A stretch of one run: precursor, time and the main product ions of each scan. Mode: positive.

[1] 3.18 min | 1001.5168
120.0577 3
155.0615 4
183.1309 4
189.0691 3
230.0980 13
233.1135 4
244.1134 3
252.1212 4
261.1096 6
263.1255 4
337.2137 19
338.2167 4
365.2104 25
366.2140 6
408.1909 4
440.2455 3
484.2866 3
505.2402 4
512.2853 3
528.2814 2
562.2648 3
577.3013 3
594.3245 42
595.3260 14
596.3306 4
609.3364 3
741.3947 6
742.4009 3
744.4106 6
745.4114 3
772.4051 15
773.4099 6
838.4438 2
984.4898 5
985.4948 3
1001.5152 100

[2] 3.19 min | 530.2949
70.0362 18
84.0531 4
86.0323 2
86.0699 2
110.0467 5
116.0465 4
120.0573 11
127.0632 37
128.0676 4
129.0793 8
130.9780 2
136.0536 5
143.0609 2
155.0609 54
156.0630 6
169.1134 3
171.0575 2
183.1308 5
187.0885 2
211.1290 2
217.1167 8
218.1201 2
226.1031 3
226.1403 4
227.0880 2
229.1394 100
230.1425 14
245.1143 4
261.1100 2
263.1277 2
274.1422 4
284.1269 9
285.1280 2
302.1385 6
376.2129 3
399.1974 2

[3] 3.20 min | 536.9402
70.0359 30
84.0533 19
102.0296 4
115.0626 5
120.0573 14
129.0797 29
136.0535 17
166.0672 10
169.1143 31
181.0788 8
181.1151 6
183.1312 8
195.0957 5
197.1114 14
209.0758 6
211.1280 13
215.1219 14
217.1178 14
226.1403 27
229.1394 14
240.1201 14
241.1057 4
245.1139 11
258.1319 6
261.1096 5
263.1262 100
264.1294 19
326.1612 12
355.1898 5
371.1676 10
371.1970 4
376.1636 4
389.1786 17
486.2367 5
502.2600 5
511.2588 6

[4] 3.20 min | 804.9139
70.0360 7
84.0536 7
101.0811 2
120.0571 4
129.0795 10
166.0667 12
169.1138 5
181.0795 2
197.1114 4
209.0755 7
215.1055 4
217.1175 3
226.1395 8
240.1205 8
245.1136 3
258.1317 3
263.1262 100
264.1293 17
265.1311 3
326.1612 9
341.1746 3
371.1678 6
374.1640 5
389.1780 19
390.1793 3
392.1740 6
588.3014 7
589.3036 3
633.3119 6
634.3132 3
673.8433 5
674.3458 5
674.8488 2
714.3827 5
715.3846 3
804.9119 57

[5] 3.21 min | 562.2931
70.0360 16
84.0525 3
86.0685 3
120.0571 24
129.0791 13
136.0540 6
166.0670 11
169.1139 9
171.0577 3
181.0790 7
197.1110 7
209.0755 7
217.1182 10
226.1400 16
227.1443 3
244.1169 3
245.1151 8
263.1260 100
264.1298 23
292.1534 3
317.1646 4
326.1612 10
327.1638 3
341.1756 3
355.2059 2
371.1997 3
373.2168 10
374.2193 3
389.2129 5
484.2487 3
489.2326 5
508.2906 2
518.2715 3
536.2841 18
537.2859 6
560.3386 4

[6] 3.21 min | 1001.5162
70.0356 5
120.0587 4
136.0552 6
155.0618 5
171.0576 8
183.1294 5
189.0700 6
230.0991 14
233.1120 5
244.1162 6
245.1145 4
261.1118 7
263.1247 9
337.2135 20
338.2186 5
341.1721 11
342.1781 6
365.2119 25
366.2127 6
440.2411 5
505.2481 4
512.2781 6
528.2808 4
544.2804 4
594.3241 39
595.3239 18
596.3320 5
741.3956 9
742.3998 5
744.4094 7
745.4067 4
772.4080 11
773.4060 10
804.9101 4
984.4863 4
1001.5149 100

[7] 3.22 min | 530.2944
70.0357 62
84.0533 17
86.0326 11
86.0693 20
110.0463 35
115.0623 15
116.0473 31
120.0569 36
127.0635 42
129.0807 39
136.0545 32
143.0601 13
143.0961 10
155.0610 71
156.0651 9
169.1126 19
171.0564 15
179.0628 8
183.1302 36
195.0946 8
197.1104 11
211.1257 8
217.1191 22
226.1385 27
227.0868 16
229.1392 100
230.1410 15
233.1123 9
245.1157 15
263.1257 17
270.1322 8
274.1404 15
287.1573 9
337.2099 17
365.2110 8
371.2013 8

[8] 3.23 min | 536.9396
70.0359 30
84.0535 21
102.0290 5
115.0623 5
120.0571 15
129.0796 32
136.0536 17
166.0666 11
169.1147 29
181.0790 8
181.1155 6
183.1310 7
195.0959 5
197.1114 14
209.0756 7
211.1282 10
215.1215 10
217.1178 15
226.1397 26
227.1428 4
229.1389 8
240.1203 14
241.1064 4
245.1149 12
258.1321 7
261.1105 5
263.1260 100
264.1293 18
326.1613 12
355.1894 4
371.1677 8
371.1972 5
389.1788 16
486.2349 4
502.2571 5
511.2578 6

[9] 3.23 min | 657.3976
70.0358 3
72.0517 1
126.0322 2
166.0665 1
167.0990 1
169.1144 3
171.1300 9
195.0959 3
197.1102 5
199.1272 15
200.1303 2
263.1261 54
264.1293 9
280.1899 1
296.1852 2
298.2011 2
324.1822 1
360.1837 100
361.1869 27
362.1890 3
395.2582 2
459.2553 5
460.2580 1

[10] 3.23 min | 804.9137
70.0362 7
84.0529 7
86.0687 3
120.0569 6
129.0797 16
166.0665 14
169.1139 7
171.0587 3
181.0784 4
197.1110 4
209.0759 4
215.1075 4
217.1160 4
226.1410 8
240.1196 9
244.1148 4
245.1139 5
263.1263 100
264.1295 16
326.1606 7
341.1712 5
351.1951 6
371.1673 5
372.1541 3
374.1638 6
379.1921 4
389.1789 16
392.1743 5
588.3004 7
633.3116 8
634.3106 4
673.8475 5
714.3815 6
722.8743 3
802.9398 5
804.9124 47

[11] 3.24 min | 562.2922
70.0360 27
84.0536 9
86.0701 5
102.0298 5
115.0628 5
116.0466 5
120.0574 22
129.0796 17
136.0527 15
155.0616 6
166.0668 12
169.1138 9
171.0563 7
181.0790 9
183.1310 5
197.1117 13
199.1286 5
209.0763 7
211.1260 4
217.1171 12
226.1401 22
227.0909 5
229.1385 4
235.1303 6
244.1146 11
245.1148 12
261.1117 5
263.1258 100
264.1288 12
326.1607 15
327.1640 4
341.1719 9
373.2166 8
389.2076 5
536.2880 11
537.2903 6

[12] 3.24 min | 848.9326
70.0359 4
86.0678 2
104.0286 2
120.0571 5
147.0559 3
155.0605 2
171.0576 3
195.0951 2
226.1032 2
227.0875 2
244.1146 24
245.1163 4
263.1260 14
264.1295 2
324.1490 2
341.1729 100
342.1763 20
343.1783 3
346.1418 2
363.1720 2
474.2036 8
475.2128 3
488.2462 6
526.2618 3
530.7820 3
531.2798 2
571.2615 2
656.3533 2
673.3394 4
684.3467 16
685.3515 8
686.3569 2
825.9211 4
826.4244 4
826.9233 3
848.9201 3

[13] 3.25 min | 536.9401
70.0357 29
84.0532 20
102.0294 5
115.0624 5
120.0573 18
129.0795 34
136.0537 18
166.0669 11
169.1142 31
181.0794 9
181.1148 7
195.0962 5
197.1113 17
209.0759 8
211.1281 4
213.1071 5
215.1058 7
217.1173 16
226.1402 24
229.1403 5
233.1134 4
240.1200 11
241.1058 5
245.1146 14
258.1320 7
261.1111 5
263.1261 100
264.1296 18
326.1599 13
355.1902 5
371.1678 8
371.1974 5
389.1791 16
486.2348 5
502.2577 5
511.2605 4

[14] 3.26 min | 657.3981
70.0360 4
72.0520 1
110.0455 1
120.0563 3
126.0319 3
129.0792 2
136.0537 2
155.0608 2
166.0679 2
167.0990 1
169.1151 4
171.1301 8
173.1090 2
183.1311 2
195.0954 3
197.1111 5
199.1269 14
200.1293 2
201.1061 2
245.1139 1
263.1261 53
264.1292 9
280.1895 1
296.1857 3
298.2020 3
324.1827 1
337.2140 1
360.1834 100
361.1867 24
362.1891 3
395.2600 1
459.2559 4
460.2585 2
608.3755 1

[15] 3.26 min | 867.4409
70.0361 2
101.0452 6
120.0573 2
130.0428 3
171.0575 3
183.1308 3
200.1237 2
211.1278 2
213.0707 2
228.1176 2
230.0989 38
231.1010 5
244.1153 2
263.1265 4
270.1115 4
297.1083 10
298.1087 11
309.1070 2
315.1349 5
341.1726 3
343.1885 10
344.1907 2
351.1925 5
379.1900 3
398.1749 4
426.1721 100
427.1744 25
428.1746 4
478.2607 2
497.2475 14
498.2535 3
525.2426 66
526.2455 23
527.2507 3
638.3292 17
639.3318 7

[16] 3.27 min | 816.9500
70.0358 5
120.0574 4
171.0583 4
175.1006 8
183.1303 14
189.0695 3
228.1207 3
230.0974 9
244.1130 6
263.1252 8
266.1009 29
267.1038 5
303.2054 6
326.1971 4
341.1747 5
351.1940 100
352.1984 19
353.2039 3
360.1850 5
379.1902 68
380.1941 16
450.2661 29
451.2675 9
464.7479 6
465.2496 4
478.2617 62
479.2641 17
480.2669 3
521.7697 4
530.3401 9
578.3149 5
591.3500 9
592.3522 5
628.3442 5
645.3638 5
816.9493 100

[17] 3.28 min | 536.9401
70.0360 32
84.0173 5
84.0534 21
102.0297 5
110.0459 4
115.0622 5
116.0475 5
120.0572 17
129.0796 32
136.0537 21
166.0665 10
169.1142 30
181.0795 8
181.1152 6
195.0948 8
197.1112 14
209.0760 6
215.1086 5
217.1183 16
226.1399 25
233.1140 5
240.1198 12
241.1049 5
245.1144 12
258.1310 6
261.1095 8
263.1259 100
264.1293 17
326.1613 11
355.1897 5
371.1671 9
372.1553 4
376.1620 4
389.1794 19
502.2573 5
511.2613 4

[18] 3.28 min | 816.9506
70.0358 6
86.0694 9
120.0563 6
129.0785 8
136.0550 6
155.0609 12
171.0570 11
175.0996 9
183.1309 17
211.1270 7
226.1025 6
230.0991 22
244.1136 11
263.1272 14
266.1000 29
303.2003 7
341.1726 12
351.1934 100
352.1967 27
353.2076 7
360.1845 17
361.1864 15
362.1867 10
379.1906 73
380.1928 17
450.2658 29
451.2714 9
464.7463 8
465.2513 7
478.2601 64
479.2640 16
521.7721 7
530.3349 12
591.3474 12
645.3687 5
816.9497 82

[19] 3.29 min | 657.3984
70.0360 8
86.0695 3
115.0626 3
116.0464 12
120.0572 6
126.0339 3
129.0793 6
136.0538 5
155.0603 2
166.0669 2
167.0627 3
169.1133 6
171.0577 3
171.1295 9
183.1308 3
195.0948 4
197.1110 7
199.1274 15
211.1280 2
217.1175 10
226.1396 16
227.0873 14
229.1373 2
245.1132 4
263.1258 54
264.1290 11
296.1885 2
298.2015 2
326.1594 4
340.1245 4
360.1837 100
361.1868 26
362.1891 3
389.2096 3
459.2008 2
459.2563 4

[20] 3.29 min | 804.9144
70.0359 12
84.0526 8
86.0696 8
120.0569 15
127.0635 8
129.0792 21
136.0554 7
155.0593 7
166.0663 15
169.1143 11
171.0576 9
181.0799 7
189.0707 7
199.0899 7
209.0767 7
217.1176 7
226.1022 6
226.1394 12
227.0872 9
229.1403 7
240.1205 11
244.1133 14
263.1265 100
264.1307 15
326.1621 8
341.1745 12
351.1974 6
353.2077 9
360.1837 37
374.1642 7
379.1926 7
389.1783 13
392.1729 8
489.2328 6
633.3306 8
804.9164 40

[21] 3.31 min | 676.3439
70.0359 11
104.0274 7
120.0573 10
129.0797 3
136.0538 3
166.0668 11
169.1143 4
181.0791 6
189.0690 7
197.1105 3
201.0890 6
209.0755 6
213.1077 4
217.1175 10
226.1402 15
229.0853 6
245.1146 6
263.1260 100
264.1294 17
326.1610 7
358.1496 3
371.1990 2
373.2159 3
374.1638 3
375.1949 6
376.1611 14
377.1642 4
389.2108 5
392.1750 3
431.2144 2
460.2883 4
488.2819 4
489.2327 3
588.3036 3
633.3395 3
676.3410 8

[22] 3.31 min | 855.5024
169.1140 4
171.0942 1
195.0947 2
197.1110 7
199.0905 4
199.1275 2
263.1263 19
264.1303 3
280.1543 3
296.1859 7
297.1890 2
298.1656 17
299.1691 3
341.1729 2
360.1838 100
361.1871 22
362.1889 4
369.2420 6
370.2472 1
379.2265 3
395.2589 4
396.2610 1
397.2382 35
398.2418 8
459.2563 5
460.2585 2
468.3137 8
469.3170 2
478.2995 6
479.3013 2
496.3100 34
497.3128 10
498.3177 2
593.3664 3
594.3682 1
855.5017 15

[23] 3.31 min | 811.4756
70.0361 2
127.0648 2
155.0610 7
169.1143 5
171.0579 1
197.1110 4
217.1049 1
226.1400 6
254.1366 14
255.1399 2
263.1263 24
264.1291 5
296.1850 3
308.1853 4
325.2137 15
326.2159 3
351.1933 5
352.1964 1
353.2095 21
354.2137 4
360.1834 100
361.1863 25
362.1883 3
379.1923 2
407.2599 4
424.2859 13
425.2899 4
450.2653 2
452.2812 16
453.2859 6
459.2541 5
460.2559 1
478.2616 1
549.3378 3
550.3407 1
811.4724 6

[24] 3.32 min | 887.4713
70.0361 3
120.0571 5
136.0542 4
155.0609 7
183.1322 8
211.1281 6
217.1169 3
233.1135 8
240.1564 3
245.1138 5
252.1214 7
261.1107 9
263.1255 3
268.1537 4
326.1983 4
337.2146 35
338.2181 8
365.2107 50
366.2139 10
390.1754 3
399.1956 3
408.1871 5
480.2781 55
481.2812 15
484.2901 3
505.2405 4
512.2848 4
528.2804 3
562.2667 5
627.3492 10
628.3506 4
744.4105 7
745.4115 3
772.4051 14
773.4107 7
887.4711 100

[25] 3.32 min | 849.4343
70.0361 2
120.0568 4
147.0554 4
195.0961 3
197.1110 4
199.0904 3
226.1030 4
244.1151 21
245.1158 2
263.1271 14
296.1855 5
298.1658 10
323.1625 2
341.1731 80
342.1763 16
343.1787 3
360.1837 100
361.1868 3
369.2435 4
395.2563 4
397.2389 29
434.1985 3
459.2555 6
468.3141 8
474.2054 7
478.2959 5
488.2450 5
496.3098 40
530.7793 3
531.2800 3
593.3655 3
656.3500 3
673.3431 3
684.3457 12
685.3517 4
847.9039 22

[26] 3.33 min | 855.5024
70.0358 1
126.0317 1
169.1146 4
171.0941 2
195.0955 2
197.1116 8
199.0910 4
199.1272 2
263.1264 23
264.1300 3
280.1531 3
296.1860 8
297.1886 2
298.1656 21
299.1689 3
341.1729 2
360.1835 100
361.1873 23
362.1889 3
369.2421 7
370.2447 1
379.2265 2
395.2585 4
397.2380 38
398.2416 8
459.2555 5
460.2580 2
468.3139 7
469.3185 2
478.2988 5
479.3006 1
496.3091 33
497.3128 10
498.3150 2
593.3646 2
855.5012 13

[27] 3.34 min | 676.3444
70.0357 10
86.0693 5
104.0270 6
120.0571 13
129.0796 4
166.0668 13
169.1145 4
181.0783 6
189.0693 25
201.0881 6
205.0805 4
209.0756 7
213.1076 4
217.1188 9
226.1397 15
229.0861 5
245.1143 7
245.1513 5
263.1260 100
264.1293 16
273.1484 8
318.1712 6
326.1623 6
347.1979 8
375.1953 18
376.1620 15
376.1980 5
386.2370 5
389.2127 6
392.1740 4
443.2607 5
460.2873 22
461.2912 8
488.2820 19
489.2845 6
676.3441 7

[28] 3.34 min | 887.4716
120.0573 4
136.0533 4
155.0614 7
183.1310 10
211.1278 7
217.1179 3
233.1135 9
245.1149 4
252.1210 8
261.1100 10
268.1526 3
326.1974 5
337.2144 36
338.2174 8
365.2108 53
366.2138 11
383.2217 3
390.1738 3
408.1852 5
480.2781 61
481.2809 16
482.2839 3
484.2877 3
505.2411 4
512.2828 5
528.2814 3
562.2640 5
609.3378 3
627.3501 10
628.3545 4
724.4053 3
744.4127 6
745.4133 3
772.4061 14
773.4071 6
887.4708 100

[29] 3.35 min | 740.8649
70.0361 7
120.0575 3
129.0800 2
166.0666 9
167.0629 5
181.0787 3
185.0743 9
209.0764 4
217.1176 20
218.1216 3
226.1398 13
233.0809 15
245.1141 11
261.0775 7
263.1260 100
264.1291 19
326.1625 4
351.1951 7
358.1361 2
374.1643 4
379.1902 4
389.2114 4
392.1740 4
470.2728 2
478.2617 3
479.7526 2
489.2350 3
585.3371 3
588.3018 5
610.8190 8
611.3213 5
611.8228 3
633.3392 5
634.3471 2
714.3830 13
715.3886 5

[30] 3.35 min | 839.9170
115.0624 10
120.0576 8
155.0970 11
166.0672 13
181.0797 8
209.0756 13
226.1031 25
226.1396 7
244.1150 26
245.1167 9
263.1260 100
264.1290 15
284.1479 7
323.1609 10
326.1608 11
341.1729 87
342.1754 16
392.1745 8
406.2015 11
415.1938 14
434.1989 28
435.2001 6
436.2501 10
488.2446 6
531.2526 11
588.3019 7
616.3442 7
644.3398 12
659.3253 8
689.3336 10
714.3837 6
817.9208 23
818.4233 27
818.9198 18
819.4245 7
839.9172 37

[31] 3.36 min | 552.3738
70.0358 11
86.0690 6
98.0341 2
126.0319 2
155.1338 1
181.0785 1
183.1308 40
184.1342 5
211.1277 49
212.1310 7
229.1396 100
230.1426 15
231.1453 1
244.1148 1
255.1568 1
306.2068 4
307.2101 1
324.2177 10
325.2217 2
342.2296 5
343.2333 1
421.2744 2
439.2854 3
440.2899 1
552.3725 8

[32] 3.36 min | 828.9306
115.0625 5
120.0577 3
147.0555 3
181.0795 2
198.1069 3
209.0753 5
226.1032 16
244.1150 24
245.1173 6
278.1383 2
296.1499 3
323.1616 7
341.1731 100
342.1754 19
343.1783 3
377.2098 2
395.2214 7
406.2021 7
408.2559 3
434.1981 19
435.2014 6
436.2505 7
488.2464 5
489.2470 2
526.2668 10
527.2697 4
531.2535 8
532.2558 2
616.3450 6
617.3482 2
644.3399 10
645.3431 9
646.3445 3
673.3383 23
674.3415 10
675.3413 3

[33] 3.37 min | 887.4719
70.0360 3
120.0573 5
136.0541 5
155.0616 7
183.1308 11
211.1283 8
217.1173 4
229.1394 4
233.1127 8
245.1156 7
252.1216 8
261.1108 12
263.1256 4
268.1521 6
326.1979 4
337.2148 42
338.2182 7
365.2105 59
366.2138 12
383.2217 12
390.1739 3
399.1976 4
408.1852 5
480.2776 60
481.2798 16
482.2832 3
505.2408 4
512.2849 5
562.2645 5
627.3505 15
628.3537 5
744.4127 7
745.4143 4
772.4068 16
773.4073 7
887.4705 100

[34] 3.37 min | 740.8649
70.0359 11
120.0573 6
136.0540 4
166.0667 9
167.0646 4
183.1306 6
185.0737 9
209.0750 6
217.1177 23
218.1211 4
226.1394 16
233.0801 16
244.1169 4
245.1142 12
261.0765 8
263.1261 100
264.1294 18
266.1012 11
341.1730 5
351.1938 40
352.1976 6
374.1646 5
379.1897 22
380.1926 5
389.2087 4
392.1752 4
450.2664 10
478.2618 19
479.2639 5
489.2546 5
588.3046 4
610.8210 8
611.3203 7
633.3386 4
714.3848 13
715.3860 5

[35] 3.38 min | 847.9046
115.0623 3
181.0788 4
198.1064 3
209.0755 5
226.1033 7
244.1150 6
263.1257 3
323.1627 4
341.1729 28
342.1769 6
406.2021 3
434.1974 7
488.2463 2
526.2294 5
526.7343 2
590.2829 3
604.7788 2
631.3030 3
631.8030 2
663.8168 12
664.3179 8
664.8214 4
677.8130 7
678.3135 6
678.8193 3
684.3490 3
783.8745 5
784.3776 4
784.8791 3
825.3952 2
825.8965 4
826.3932 3
839.3930 6
839.8966 4
840.3899 3
847.9039 100

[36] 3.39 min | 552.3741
70.0359 12
86.0692 7
98.0343 2
126.0320 3
155.1339 1
183.1311 41
184.1344 6
211.1280 49
212.1309 7
229.1396 100
230.1429 15
231.1454 1
255.1569 1
296.2223 1
306.2072 4
324.2183 9
325.2214 2
342.2295 4
421.2749 2
439.2859 3
552.3737 7

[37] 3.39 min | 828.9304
115.0630 5
120.0573 3
147.0553 4
181.0789 2
183.1310 3
198.1073 3
209.0755 5
226.1036 17
227.1043 3
244.1151 25
245.1173 5
296.1492 2
323.1616 6
341.1730 100
342.1759 22
343.1791 3
377.2106 3
395.2216 7
406.2024 6
408.2552 3
434.1983 21
435.2003 5
436.2505 6
488.2451 6
526.2673 11
527.2706 3
531.2536 8
532.2573 3
616.3448 6
617.3467 3
644.3398 10
645.3439 10
646.3458 3
673.3387 23
674.3411 10
675.3410 4

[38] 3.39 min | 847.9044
70.0358 3
115.0621 4
181.0791 4
198.1063 3
209.0763 6
226.1035 7
244.1142 7
263.1258 3
323.1617 3
341.1729 21
342.1754 4
406.2014 3
434.1991 7
524.7573 2
526.2312 3
531.2541 2
590.2787 4
604.2802 3
616.3411 2
631.3028 4
631.8024 2
663.8170 9
664.3154 6
664.8185 4
677.8168 6
678.3149 6
678.8175 3
783.8751 4
784.3740 3
784.8775 4
825.8894 4
826.3951 3
839.3913 6
839.8934 4
840.3936 4
847.9033 100

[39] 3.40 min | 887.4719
70.0355 7
120.0569 10
136.0543 10
155.0605 14
183.1305 14
211.1285 11
217.1176 12
226.1033 7
229.1395 30
233.1147 11
244.1140 6
245.1149 14
252.1215 11
261.1116 14
263.1261 19
268.1530 5
286.1639 13
337.2146 53
338.2171 9
341.1720 7
360.1820 8
365.2103 65
366.2125 12
383.2216 99
384.2245 18
399.1945 8
408.1876 6
480.2784 70
481.2805 20
562.2644 6
627.3511 39
628.3542 12
744.4057 6
772.4073 15
773.4078 8
887.4692 100

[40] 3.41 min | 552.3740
70.0360 15
86.0691 7
98.0343 2
115.0622 1
120.0575 1
126.0321 3
155.1340 1
181.0790 2
183.1311 42
184.1342 6
209.0756 1
211.1280 50
212.1307 7
226.1039 2
229.1399 100
230.1423 17
231.1449 2
244.1155 2
255.1575 1
278.2110 1
306.2070 4
307.2099 1
308.1864 1
324.2181 9
325.2215 2
341.1722 2
342.2296 4
421.2751 2
439.2857 3
552.3743 8

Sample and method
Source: Roseomonas sp.
MS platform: impact HD
Setting: human skin isolate
Medium: TSB
Extract: SPE HLB, 100% MeOH elution
Material: culture extract of skin isolate
Title: Human Skin Microbiome Isolates
Tags: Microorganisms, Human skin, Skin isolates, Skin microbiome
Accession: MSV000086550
